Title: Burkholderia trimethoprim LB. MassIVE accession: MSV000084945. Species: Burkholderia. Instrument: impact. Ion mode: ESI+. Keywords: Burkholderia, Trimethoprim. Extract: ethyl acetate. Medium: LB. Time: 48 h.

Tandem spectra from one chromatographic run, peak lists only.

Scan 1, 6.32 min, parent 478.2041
strong (>30%): 291.1440
medium (5-30%): 123.0658 188.0696 245.1023 261.0966 275.1129 292.1474 478.2074
weak (<5%): 230.1140 317.1579

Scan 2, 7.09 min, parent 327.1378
strong (>30%): 144.0443
medium (5-30%): 111.9847 121.0625 141.0109 197.0782 273.0332 284.0479 295.1097 296.1177 327.1413

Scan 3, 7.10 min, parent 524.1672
strong (>30%): 326.0927
medium (5-30%): 327.0975 524.1735
weak (<5%): 286.1755

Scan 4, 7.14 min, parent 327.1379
strong (>30%): 144.0437
medium (5-30%): 111.9846 141.0110 187.0159 284.0496 327.1360
weak (<5%): 116.0704 273.0310

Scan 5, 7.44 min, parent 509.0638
strong (>30%): 144.0438 273.0323
medium (5-30%): 111.9849 129.9953 145.0469 193.0525 237.0419 274.0354
weak (<5%): 70.0648 281.1480

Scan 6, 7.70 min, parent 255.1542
strong (>30%): 253.0967 253.1777 255.1555
medium (5-30%): 167.0720 168.0785 181.0759 207.1117 208.0994 209.1053 237.0665

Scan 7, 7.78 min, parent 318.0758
strong (>30%): 318.0788
medium (5-30%): 275.1181 282.1020 283.1094
weak (<5%): 276.1187 284.1141 286.0974

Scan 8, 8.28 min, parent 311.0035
strong (>30%): 178.0050 180.0022
medium (5-30%): 132.0113 174.0544 179.0085 216.0652 309.0092 311.0064
weak (<5%): 86.0059 181.0048

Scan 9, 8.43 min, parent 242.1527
strong (>30%): 159.0682 242.1540
medium (5-30%): 158.0594 160.0715 172.0750 173.0814 184.0749 185.0815 198.0906 199.0972

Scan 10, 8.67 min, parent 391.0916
strong (>30%): 295.0979 323.0931 355.1191
medium (5-30%): 296.1024 310.0846 324.0967 327.0876 341.1041 356.1210
weak (<5%): 391.0966

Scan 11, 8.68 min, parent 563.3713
strong (>30%): 563.3766
medium (5-30%): 210.0135 229.1544 328.2232
weak (<5%): 70.0659

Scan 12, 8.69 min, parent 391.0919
strong (>30%): 295.0976 323.0930 355.1189
medium (5-30%): 296.1018 310.0869 324.0972 327.0886 341.1047 356.1224

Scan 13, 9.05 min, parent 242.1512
strong (>30%): 159.0677 242.1532
medium (5-30%): 119.0489 160.0713 172.0754 173.0833 184.0743 186.0912 198.0911 199.0968

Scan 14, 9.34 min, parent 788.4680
strong (>30%): 278.1510
medium (5-30%): 279.1541 296.1614 533.3128 534.3160

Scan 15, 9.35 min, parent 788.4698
strong (>30%): 278.1507
medium (5-30%): 279.1540 533.3121 534.3149
weak (<5%): 296.1616

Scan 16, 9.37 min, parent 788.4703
strong (>30%): 278.1507
medium (5-30%): 279.1539 533.3118 534.3157
weak (<5%): 296.1617 530.8058

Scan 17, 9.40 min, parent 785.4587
strong (>30%): 278.1505
medium (5-30%): 279.1542 296.1612 411.7284 530.3052 533.3110 534.3154
weak (<5%): 402.7225 530.8014

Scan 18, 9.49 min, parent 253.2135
strong (>30%): 173.0830 184.0749
medium (5-30%): 144.0802 172.0750 186.0906 198.0905 200.1061 212.1062
weak (<5%): 130.0646 174.0902

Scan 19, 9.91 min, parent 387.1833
strong (>30%): 119.0489 175.0149 331.1299
medium (5-30%): 83.0497 105.0698 176.0176 231.0764 267.1216 275.0682 332.1329

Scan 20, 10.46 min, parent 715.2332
strong (>30%): 332.1389 368.1157
medium (5-30%): 275.0675 296.1610 333.1419 334.1361 369.1199 370.1125 715.2360
weak (<5%): 371.1147

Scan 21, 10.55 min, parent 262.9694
strong (>30%): 190.0287 192.0265 224.9977 226.0052 226.9945 228.0023 260.9746 262.9713
medium (5-30%): 191.0346 197.9870

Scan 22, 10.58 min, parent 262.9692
strong (>30%): 190.0285 192.0255 224.9970 226.0048 226.9952 228.0017 260.9739 262.9709
medium (5-30%): 191.0343 197.9864

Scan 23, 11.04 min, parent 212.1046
strong (>30%): 196.0762 197.0837 212.1075
medium (5-30%): 154.0663 183.0688 184.0758 198.0903 210.0915
weak (<5%): 173.0842

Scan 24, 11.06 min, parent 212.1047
strong (>30%): 197.0838 212.1073
medium (5-30%): 154.0656 173.0843 184.0759 196.0765 198.0909 210.0927
weak (<5%): 130.0659

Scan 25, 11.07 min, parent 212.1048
strong (>30%): 196.0764 197.0836 212.1081
medium (5-30%): 154.0665 173.0844 183.0684 184.0768 198.0915 210.0914
weak (<5%): 86.0969

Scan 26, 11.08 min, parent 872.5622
strong (>30%): 306.1841
medium (5-30%): 307.1879 589.3786 590.3817
weak (<5%): 324.1951 586.8713

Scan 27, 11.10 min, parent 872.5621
strong (>30%): 306.1841
medium (5-30%): 307.1875 589.3789 590.3830
weak (<5%): 324.1951

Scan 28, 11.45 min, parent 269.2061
strong (>30%): 269.2081
medium (5-30%): 159.0673 173.0830
weak (<5%): 98.9847

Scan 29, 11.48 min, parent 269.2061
strong (>30%): 269.2079
weak (<5%): 159.0686 173.0827

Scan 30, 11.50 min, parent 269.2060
strong (>30%): 269.2079
medium (5-30%): 173.0833
weak (<5%): 159.0666

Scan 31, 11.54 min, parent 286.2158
strong (>30%): 173.0835 286.2188
medium (5-30%): 144.0804 174.0873 186.0907
weak (<5%): 130.0649 145.0869 187.0972 200.1064 284.1998

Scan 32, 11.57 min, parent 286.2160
strong (>30%): 173.0838 286.2195
medium (5-30%): 144.0808 174.0876 186.0911 187.0975
weak (<5%): 130.0652 145.0874 200.1070 284.2005

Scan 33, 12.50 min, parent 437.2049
strong (>30%): 261.0438 307.1383 437.2083
medium (5-30%): 195.0128 204.9808 222.9915 279.0544 279.1067 297.0646 298.1327

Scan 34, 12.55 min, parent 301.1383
strong (>30%): 301.1404
weak (<5%): 173.0833 186.0903 261.0429 279.0533

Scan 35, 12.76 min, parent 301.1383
strong (>30%): 301.1411
medium (5-30%): 173.0836

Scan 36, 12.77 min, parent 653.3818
strong (>30%): 653.3866
medium (5-30%): 375.2513
weak (<5%): 376.2528 595.3813

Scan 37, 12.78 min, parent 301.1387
strong (>30%): 301.1406
medium (5-30%): 173.0838

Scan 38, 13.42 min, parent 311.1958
strong (>30%): 173.0833 311.1975

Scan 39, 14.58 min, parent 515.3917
strong (>30%): 231.1425 350.2574 350.7588 515.3957
medium (5-30%): 112.0276 131.0012 223.0487 295.1940 313.2039 387.2422

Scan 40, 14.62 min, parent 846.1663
strong (>30%): 350.2574 350.7594 515.3954
medium (5-30%): 351.2606 515.8970 516.3987

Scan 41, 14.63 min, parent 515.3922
strong (>30%): 112.0281 231.1428 350.2579 350.7592 515.3958
medium (5-30%): 131.0013 223.0482 295.1942 351.2616 387.2421

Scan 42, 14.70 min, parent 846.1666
strong (>30%): 350.2574 350.7594 515.3954
medium (5-30%): 351.2605 515.8968 516.3980

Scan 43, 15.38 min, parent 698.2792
strong (>30%): 159.1161 622.2798
medium (5-30%): 160.1197 174.1400 433.1163 551.1945 607.2578 623.2836 635.2878 698.2843

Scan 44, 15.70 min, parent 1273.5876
strong (>30%): 637.3054 638.3087 1273.6012
medium (5-30%): 581.2427 639.3115
weak (<5%): 582.2458

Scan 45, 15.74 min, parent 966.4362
strong (>30%): 581.2433 637.3061 638.3083 659.2874 660.2895 966.4438
medium (5-30%): 582.2471 639.3104 661.2962
weak (<5%): 583.2493

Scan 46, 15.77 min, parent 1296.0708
strong (>30%): 659.2871 660.2905 1296.0842
medium (5-30%): 637.3058 661.2934 977.4351 977.9360 978.4381 1293.0778 1293.5800

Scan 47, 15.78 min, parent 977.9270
strong (>30%): 659.2870 660.2905 977.9362
medium (5-30%): 637.3049 661.2936 974.9318 975.4366
weak (<5%): 975.9458

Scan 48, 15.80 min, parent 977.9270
strong (>30%): 659.2872 660.2910 977.9379
medium (5-30%): 637.3063 661.2932 974.9338
weak (<5%): 638.3105 975.4379

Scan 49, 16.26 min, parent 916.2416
strong (>30%): 378.2890 378.7910 557.4426 557.9434
medium (5-30%): 379.2920 558.4454
weak (<5%): 379.7930 558.9476 736.5941 737.0989

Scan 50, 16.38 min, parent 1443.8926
strong (>30%): 496.2942 969.5997 970.6023
medium (5-30%): 497.2971 971.6052
weak (<5%): 498.3032

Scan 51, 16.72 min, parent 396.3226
strong (>30%): 396.3259
medium (5-30%): 173.0826 186.0899

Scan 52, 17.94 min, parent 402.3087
strong (>30%): 118.0411
medium (5-30%): 119.0452 120.0384 402.3120
weak (<5%): 82.0640

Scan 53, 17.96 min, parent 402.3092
strong (>30%): 118.0417
medium (5-30%): 82.0657 120.0382 402.3126
weak (<5%): 119.0459

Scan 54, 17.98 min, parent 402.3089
strong (>30%): 118.0416
medium (5-30%): 119.0448 120.0385 402.3131
weak (<5%): 82.0651

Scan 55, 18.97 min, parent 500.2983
strong (>30%): 276.0519 332.1148 388.1771 444.2390
medium (5-30%): 147.1156 248.0445 277.0552 389.1819 445.2427 500.3018

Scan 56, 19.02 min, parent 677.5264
strong (>30%): 677.5312
medium (5-30%): 321.2390
weak (<5%): 377.2653

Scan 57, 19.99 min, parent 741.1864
strong (>30%): 73.0466 147.0651 149.0438 221.0839 281.0504 299.0611 429.0879 503.1062
medium (5-30%): 239.0952 504.1081

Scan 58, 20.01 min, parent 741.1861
strong (>30%): 73.0467 147.0647 149.0447 221.0838 281.0506 299.0620 429.0894 503.1080
medium (5-30%): 359.0289 504.1105

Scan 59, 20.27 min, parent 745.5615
strong (>30%): 433.3036 745.5671
medium (5-30%): 151.0838 197.0894 434.3072
weak (<5%): 152.0669

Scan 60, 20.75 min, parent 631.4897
strong (>30%): 418.2495 474.3124 586.4366 587.4406
medium (5-30%): 362.1884 419.2509 475.3162 530.3750 531.3794 588.4418

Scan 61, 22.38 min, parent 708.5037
strong (>30%): 495.2650 551.3278 663.4531 708.5098
medium (5-30%): 439.2030 440.2066 496.2695 552.3310 607.3910 664.4551

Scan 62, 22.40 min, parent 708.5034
strong (>30%): 495.2661 551.3286 663.4527 708.5100
medium (5-30%): 439.2033 440.2049 496.2692 552.3318 607.3917 664.4555

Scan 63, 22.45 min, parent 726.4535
strong (>30%): 685.4361 686.4392
medium (5-30%): 687.4462

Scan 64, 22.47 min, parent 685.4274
strong (>30%): 685.4357
weak (<5%): 70.0649 115.0865 116.0707 682.5787 683.5850

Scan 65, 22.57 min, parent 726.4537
strong (>30%): 685.4348 686.4384
medium (5-30%): 687.4407

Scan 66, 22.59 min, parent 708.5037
strong (>30%): 495.2660 551.3282 663.4531 708.5109
medium (5-30%): 439.2033 440.2072 496.2688 552.3323 607.3913 664.4567

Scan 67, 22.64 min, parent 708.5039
strong (>30%): 495.2651 551.3278 663.4525 708.5099
medium (5-30%): 439.2030 440.2069 496.2695 552.3318 607.3906 664.4564

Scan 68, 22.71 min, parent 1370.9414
strong (>30%): 663.4522 708.5090 709.5123
medium (5-30%): 607.3893 664.4550 710.5169
weak (<5%): 608.3920 665.4601 1370.9524

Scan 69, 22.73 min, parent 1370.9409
strong (>30%): 663.4530 708.5092 709.5137
medium (5-30%): 607.3903 664.4562 710.5175 1370.9529
weak (<5%): 608.3929 665.4578

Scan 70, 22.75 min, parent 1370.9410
strong (>30%): 663.4529 708.5099 709.5131
medium (5-30%): 607.3905 664.4561 665.4601 710.5161 1370.9509
weak (<5%): 608.3936
